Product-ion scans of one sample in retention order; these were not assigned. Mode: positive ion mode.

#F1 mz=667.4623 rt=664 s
m/z	relative abundance
158.967	3
226.956	4
648.119	97
648.454	100
648.787	54
649.124	22
649.457	7
664.483	2
667.468	22

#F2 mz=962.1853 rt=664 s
m/z	relative abundance
960.683	100
962.190	24

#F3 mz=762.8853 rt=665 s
m/z	relative abundance
117.093	20
216.928	34
226.956	100
409.273	31
409.773	22
438.297	24
467.317	34
496.337	31
496.844	23
525.360	30
648.117	21
737.516	21
760.531	22
760.860	20

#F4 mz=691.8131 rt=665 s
m/z	relative abundance
158.967	16
216.929	18
226.956	41
648.120	100
648.454	85
648.786	53
649.123	30
649.455	9
667.127	8
667.468	36
667.802	34
668.135	20
668.473	11
691.811	49

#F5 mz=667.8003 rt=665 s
m/z	relative abundance
158.968	2
226.955	5
648.120	100
648.454	97
648.721	2
648.790	49
649.121	19
649.456	7
664.479	3
667.801	46

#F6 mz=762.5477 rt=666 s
m/z	relative abundance
216.928	48
218.925	21
226.957	100
352.904	22
409.781	18
438.299	27
467.313	29
496.341	17
525.357	21
737.513	21
759.196	19
759.523	31
760.187	22
760.531	35

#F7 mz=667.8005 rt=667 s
m/z	relative abundance
158.967	3
226.955	5
648.118	82
648.453	81
648.787	43
649.121	18
649.456	8
649.790	2
664.481	3
665.473	2
665.964	2
666.214	2
667.800	100

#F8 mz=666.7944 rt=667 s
m/z	relative abundance
158.967	6
226.957	7
309.283	3
648.119	100
648.453	98
648.788	50
649.121	16
649.454	4
663.473	12
664.474	5
666.795	18

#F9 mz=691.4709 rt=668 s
m/z	relative abundance
158.966	11
216.927	24
226.956	36
648.119	36
648.453	38
648.786	24
649.121	11
666.793	9
667.139	15
667.466	100
667.801	94
668.136	39
668.466	21
691.475	43

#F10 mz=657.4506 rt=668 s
m/z	relative abundance
175.136	8
186.129	8
226.955	19
309.282	11
313.204	11
389.256	10
438.299	7
447.300	15
467.315	8
496.342	11
505.340	19
563.386	17
621.434	16
657.451	100

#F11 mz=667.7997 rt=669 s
m/z	relative abundance
158.966	1
226.956	2
496.332	1
648.119	25
648.453	24
648.788	12
649.122	5
649.461	2
651.449	1
664.478	1
665.486	1
665.967	1
666.210	1
667.800	100

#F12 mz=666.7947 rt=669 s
m/z	relative abundance
158.969	6
226.954	16
256.967	3
309.286	4
310.288	4
409.274	4
648.120	100
648.455	95
648.786	49
649.122	15
649.460	3
663.473	18
664.475	11
666.798	51

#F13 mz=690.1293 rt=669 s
m/z	relative abundance
158.966	6
216.928	7
226.955	26
648.118	15
648.456	12
648.787	11
649.121	7
666.797	8
667.134	7
667.467	92
667.800	100
668.137	72
668.468	37
668.806	12

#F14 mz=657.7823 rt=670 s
m/z	relative abundance
158.968	10
216.930	8
226.954	8
309.287	10
380.253	8
389.255	12
409.270	12
438.302	8
447.300	16
467.314	14
505.340	13
621.428	9
642.448	8
657.785	100

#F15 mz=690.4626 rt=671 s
m/z	relative abundance
158.967	5
216.925	6
226.956	16
648.114	8
648.451	8
666.790	3
667.131	8
667.381	3
667.464	87
667.800	100
668.135	56
668.468	32
668.802	16
669.140	4

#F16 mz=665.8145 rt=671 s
m/z	relative abundance
158.967	16
226.956	40
265.964	14
309.283	19
331.213	9
389.255	11
447.300	11
583.397	9
621.420	9
648.119	100
648.452	63
648.788	30
662.469	10
663.475	72

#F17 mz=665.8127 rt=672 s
m/z	relative abundance
158.967	32
226.956	47
309.284	22
380.256	19
389.260	22
438.293	14
447.295	22
467.314	17
563.386	16
648.119	62
648.452	64
648.792	14
662.615	15
663.475	100

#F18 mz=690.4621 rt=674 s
m/z	relative abundance
226.954	5
666.795	2
667.127	2
667.464	90
667.799	100
668.133	65
668.468	34
668.803	12
669.138	4

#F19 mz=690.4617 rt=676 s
m/z	relative abundance
226.956	3
667.465	90
667.800	100
668.134	63
668.467	35
668.801	11
669.136	4

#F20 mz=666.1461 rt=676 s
m/z	relative abundance
158.966	34
226.956	53
309.284	32
389.258	25
409.271	35
438.293	29
447.296	31
467.314	27
496.336	24
505.341	34
621.430	28
662.609	24
663.472	100
664.478	47

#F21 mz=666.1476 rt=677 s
m/z	relative abundance
226.955	75
309.285	47
380.250	22
389.253	32
409.272	32
438.293	49
447.300	43
467.317	35
496.340	28
505.341	35
563.384	35
621.425	31
663.475	100
664.473	40

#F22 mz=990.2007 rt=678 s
m/z	relative abundance
226.955	3
265.960	1
337.101	1
362.934	1
430.920	1
447.909	1
505.344	1
961.182	1
990.204	100

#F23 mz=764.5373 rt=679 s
m/z	relative abundance
90.977	1
158.966	1
216.925	1
218.924	1
226.955	4
380.250	1
447.298	1
496.331	1
525.357	1
667.469	1
667.810	1
701.507	1
762.744	1
764.537	100

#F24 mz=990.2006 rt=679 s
m/z	relative abundance
158.966	1
175.135	1
226.954	2
265.967	1
337.111	1
430.918	1
447.906	1
563.386	1
692.810	1
853.598	1
990.203	100

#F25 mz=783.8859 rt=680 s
m/z	relative abundance
226.955	5
243.947	2
265.967	1
667.465	2
667.798	2
668.129	1
764.202	28
764.451	1
764.535	35
764.873	17
765.202	8
765.543	3
765.875	2
783.884	100

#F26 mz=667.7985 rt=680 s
m/z	relative abundance
667.126	1
667.464	91
667.798	100
668.133	70

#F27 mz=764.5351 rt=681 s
m/z	relative abundance
90.978	1
101.072	1
158.967	1
216.925	1
218.921	1
226.955	5
467.315	1
467.819	1
496.335	1
583.405	1
667.464	1
667.805	1
762.761	1
764.537	100

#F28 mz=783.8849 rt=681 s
m/z	relative abundance
158.966	1
226.953	6
362.934	1
496.339	1
525.864	1
667.797	3
668.128	2
764.200	19
764.539	21
764.873	13
765.210	6
765.543	3
782.297	1
783.884	100

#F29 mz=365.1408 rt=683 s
m/z	relative abundance
90.978	66
158.966	45
161.018	2
163.080	3
226.954	15
243.103	8
365.142	100

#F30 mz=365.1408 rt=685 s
m/z	relative abundance
90.978	77
105.035	3
158.967	56
226.956	17
227.030	2
243.100	4
363.209	2
365.141	100

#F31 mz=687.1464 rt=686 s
m/z	relative abundance
226.955	3
667.465	79
667.799	86
668.132	43
668.467	19
668.804	4
685.444	12
687.145	100

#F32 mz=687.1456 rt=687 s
m/z	relative abundance
226.954	2
667.465	58
667.799	53
668.134	28
668.466	12
668.803	4
685.445	7
687.146	100

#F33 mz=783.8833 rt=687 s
m/z	relative abundance
158.966	1
226.954	2
362.932	1
737.515	1
764.199	4
764.537	4
764.876	2
765.210	1
765.543	1
780.866	1
781.533	1
782.044	1
782.302	1
783.884	100

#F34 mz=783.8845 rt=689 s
m/z	relative abundance
158.966	1
226.955	2
273.188	1
438.296	1
467.315	1
525.358	1
764.207	2
764.539	3
764.868	1
765.205	1
765.535	1
782.050	1
782.300	1
783.883	100

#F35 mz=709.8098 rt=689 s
m/z	relative abundance
365.142	38
366.145	11
667.467	8
667.799	13
668.136	4
686.136	7
686.477	6
686.810	88
687.146	100
687.480	62
687.816	31
688.149	12
688.481	7
707.498	15

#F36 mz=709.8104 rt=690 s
m/z	relative abundance
226.955	3
365.141	28
366.144	8
667.468	4
667.798	5
686.137	4
686.470	4
686.811	87
687.146	100
687.481	73
687.813	37
688.147	15
688.484	4
707.497	12

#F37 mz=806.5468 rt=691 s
m/z	relative abundance
158.966	6
226.955	24
265.966	9
362.931	4
783.465	3
783.549	68
783.885	100
784.218	68
784.553	35
784.887	13
785.223	5
803.231	4
803.560	4
804.807	3

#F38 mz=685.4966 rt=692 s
m/z	relative abundance
117.093	20
226.954	33
380.252	29
409.268	29
438.294	29
447.302	23
496.338	22
563.378	34
667.466	90
667.798	100
668.128	29
679.472	22
682.619	22
683.626	21

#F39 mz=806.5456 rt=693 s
m/z	relative abundance
158.966	6
226.955	20
265.965	7
362.930	5
401.942	3
430.916	4
783.551	75
783.883	100
784.219	70
784.552	32
784.887	18
785.229	4
803.224	2
804.800	3

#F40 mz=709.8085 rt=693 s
m/z	relative abundance
226.955	2
365.140	17
366.143	3
686.811	99
687.145	100
687.480	68
687.814	32
688.146	14
688.483	5
707.501	6

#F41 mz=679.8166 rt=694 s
m/z	relative abundance
226.955	4
337.109	49
338.113	6
365.140	100
366.143	23
380.254	5
409.270	8
438.295	6
447.298	4
467.315	6
496.338	5
676.796	7
677.125	8
677.472	5

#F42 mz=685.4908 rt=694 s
m/z	relative abundance
389.254	67
409.270	87
438.293	75
447.292	48
467.310	56
496.330	52
505.339	42
525.354	63
554.373	51
563.383	56
667.458	100
667.792	86
668.136	61
679.463	61

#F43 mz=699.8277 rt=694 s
m/z	relative abundance
90.977	8
158.966	21
226.954	100
362.928	17
389.254	8
409.268	7
438.291	6
447.296	7
505.342	10
563.382	7
621.429	7
679.468	11
696.484	8
696.811	7

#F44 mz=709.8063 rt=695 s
m/z	relative abundance
365.140	14
366.143	3
686.810	89
687.144	100
687.479	70
687.813	39
688.148	14
688.482	4
707.497	5

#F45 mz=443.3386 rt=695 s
m/z	relative abundance
129.991	3
179.072	3
259.040	3
315.102	3
333.110	4
389.177	3
440.514	3
443.337	100

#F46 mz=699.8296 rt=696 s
m/z	relative abundance
90.977	6
158.966	26
226.954	100
294.942	6
362.929	15
389.253	11
438.293	8
447.295	10
467.313	7
505.344	10
563.379	9
621.421	12
679.469	14
680.463	7

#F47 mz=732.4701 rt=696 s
m/z	relative abundance
90.978	5
158.964	7
216.924	4
226.954	21
686.811	99
687.146	100
687.478	69
687.814	40
688.146	12
729.983	4
730.169	28
730.500	37
730.759	4
730.834	31

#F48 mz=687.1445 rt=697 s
m/z	relative abundance
686.141	1
686.468	1
686.809	93
686.964	1
687.144	100
687.290	1
687.336	1
687.479	67

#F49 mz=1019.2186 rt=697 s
m/z	relative abundance
158.965	1
226.954	6
265.965	1
337.107	1
352.920	1
430.919	1
474.948	2
783.887	1
1019.220	100

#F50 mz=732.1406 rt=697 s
m/z	relative abundance
158.963	6
226.953	23
265.965	6
362.931	7
686.728	4
686.808	92
687.145	100
687.479	70
687.814	44
688.150	17
688.486	6
706.489	4
730.164	32
730.500	46

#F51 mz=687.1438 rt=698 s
m/z	relative abundance
686.464	1
686.809	93
686.953	1
687.144	100
687.296	1
687.478	66

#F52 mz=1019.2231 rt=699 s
m/z	relative abundance
158.965	1
197.981	1
226.954	5
265.967	2
337.109	2
362.935	2
474.944	1
1019.221	100

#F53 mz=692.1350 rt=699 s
m/z	relative abundance
158.966	6
216.924	9
226.953	26
265.968	6
352.902	4
667.468	6
667.802	7
687.476	6
687.817	17
688.148	31
688.482	100
688.818	50
689.151	9
692.138	14

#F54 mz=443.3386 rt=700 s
m/z	relative abundance
90.977	3
129.986	3
175.038	3
179.070	5
259.036	4
333.112	3
337.108	4
389.172	4
441.325	6
443.339	100

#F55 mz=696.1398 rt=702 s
m/z	relative abundance
158.966	22
216.927	23
226.954	54
389.253	28
409.271	19
447.297	33
467.314	21
505.335	18
563.378	18
621.422	22
679.463	30
680.470	22
693.145	17
696.141	100

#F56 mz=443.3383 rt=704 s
m/z	relative abundance
129.990	7
233.080	3
259.038	3
315.102	5
389.175	6
440.512	3
441.339	4
443.339	100

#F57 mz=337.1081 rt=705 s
m/z	relative abundance
335.187	14
337.108	100

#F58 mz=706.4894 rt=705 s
m/z	relative abundance
158.965	7
226.953	21
362.930	2
365.140	12
366.141	2
686.809	96
687.144	100
687.478	57
687.812	28
688.149	8
706.491	70

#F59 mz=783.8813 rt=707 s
m/z	relative abundance
226.954	1
782.047	1
782.307	1
783.881	100

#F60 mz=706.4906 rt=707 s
m/z	relative abundance
90.976	1
158.966	4
226.953	17
265.966	1
294.942	1
365.139	10
366.140	2
686.810	54
687.144	56
687.400	1
687.477	28
687.812	15
688.146	4
706.491	100

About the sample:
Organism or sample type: Homo sapiens
MS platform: impact
Study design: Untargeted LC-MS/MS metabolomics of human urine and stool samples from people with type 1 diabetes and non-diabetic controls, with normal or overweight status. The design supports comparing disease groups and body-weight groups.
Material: Urine
Method: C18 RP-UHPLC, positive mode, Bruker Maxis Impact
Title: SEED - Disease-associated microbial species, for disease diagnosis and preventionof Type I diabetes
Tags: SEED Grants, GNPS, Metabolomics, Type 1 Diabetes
